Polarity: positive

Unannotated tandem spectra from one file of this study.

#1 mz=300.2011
MZ: 194.1168; 209.9728; 237.9669; 254.9938; 196.0437; 89.0596; 129.0568; 211.9526; 195.9122; 193.9308; 195.1220; 196.1707; 193.9890; 204.9431; 195.9947; 195.0745
rel_int: 100; 73; 70; 48; 39; 21; 19; 17; 13; 11; 10; 10; 10; 10; 10; 7

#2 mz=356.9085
MZ: 68.9889; 90.9763; 225.3253; 92.5652; 111.8932; 72.4449; 235.5957; 55.2461; 97.5426; 58.3059; 139.5479; 161.6253
rel_int: 100; 21; 5; 5; 5; 5; 5; 5; 5; 5; 5; 4

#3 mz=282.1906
MZ: 195.0628; 195.1234; 194.1180; 196.0460; 195.1043; 195.9969; 195.9118; 213.9221; 176.2122; 89.0600; 196.1328; 196.1704; 193.9276; 204.0325; 148.8379; 152.8271
rel_int: 100; 89; 75; 65; 14; 14; 13; 4; 4; 4; 4; 4; 4; 4; 3; 3

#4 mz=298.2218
MZ: 196.0451; 195.1231; 194.1179; 195.9124; 89.0598; 195.0636; 195.1023; 213.9227; 196.1694; 116.9661; 193.9897; 194.9395; 195.0122; 58.0447
rel_int: 100; 94; 88; 51; 34; 33; 24; 9; 9; 8; 8; 7; 6; 6

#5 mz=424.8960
MZ: 90.9764; 220.9336; 195.0985; 85.0623; 138.1707; 422.0843; 360.9056
rel_int: 100; 57; 21; 14; 12; 11; 11

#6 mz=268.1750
MZ: 195.0629; 195.1223; 194.1175; 196.0451; 195.9131; 195.1041; 193.9900; 213.9226; 196.1708; 172.7874; 196.0928; 192.0090; 144.9474; 87.9732; 196.8476
rel_int: 100; 75; 74; 45; 23; 12; 11; 10; 5; 3; 2; 2; 2; 2; 2

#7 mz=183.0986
MZ: 183.0985; 69.8097; 74.5776; 53.2010; 94.4417; 101.0132; 62.1599; 159.6274
rel_int: 100; 11; 2; 2; 2; 2; 2; 2

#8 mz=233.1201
MZ: 95.0160; 77.0054; 194.1175; 195.0874; 195.9097; 196.0445; 99.0260; 145.0679; 69.9613; 69.9523; 147.0468; 61.0107; 213.9213; 117.0366; 195.9961; 79.0211; 55.9347; 223.9021; 101.0418; 196.0930
rel_int: 100; 40; 31; 20; 16; 15; 12; 10; 9; 9; 7; 6; 5; 5; 5; 4; 4; 3; 2; 2

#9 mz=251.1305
MZ: 98.9843; 95.0161; 116.9664; 77.0055; 89.0598; 144.9611; 147.0475; 194.1177; 80.9453; 145.0687; 195.0872; 196.0449; 59.0494; 233.1203; 61.0108; 121.0316; 191.0734; 195.9127; 139.9822; 133.0862
rel_int: 100; 62; 28; 26; 24; 21; 15; 14; 9; 8; 6; 6; 5; 4; 4; 3; 3; 3; 2; 2

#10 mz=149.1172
MZ: 116.9659; 80.9449; 139.9818; 98.9553; 65.0386; 144.9607; 121.0281; 115.9698; 63.9423; 121.0394; 79.9487
rel_int: 100; 64; 28; 19; 13; 9; 8; 7; 6; 5; 4

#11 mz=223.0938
MZ: 223.0939; 156.9972; 155.9746; 116.9661; 177.9562; 132.9587; 80.9450; 195.9121; 114.9481; 96.9376; 199.0445; 213.9224; 218.9834; 139.9819; 200.9723; 55.9347; 156.9825; 98.9555; 142.9817; 197.0293; 87.8915; 195.0702
rel_int: 100; 28; 26; 26; 16; 15; 15; 14; 13; 10; 8; 8; 7; 7; 7; 7; 7; 6; 6; 6; 5; 5

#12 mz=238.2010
MZ: 203.8829; 55.9347; 59.0495; 221.8940; 116.9662; 194.1179; 233.8924; 171.9219; 189.9050; 192.9967; 80.9451; 84.9597; 200.9199
rel_int: 100; 76; 67; 65; 54; 35; 25; 20; 20; 19; 18; 18; 16
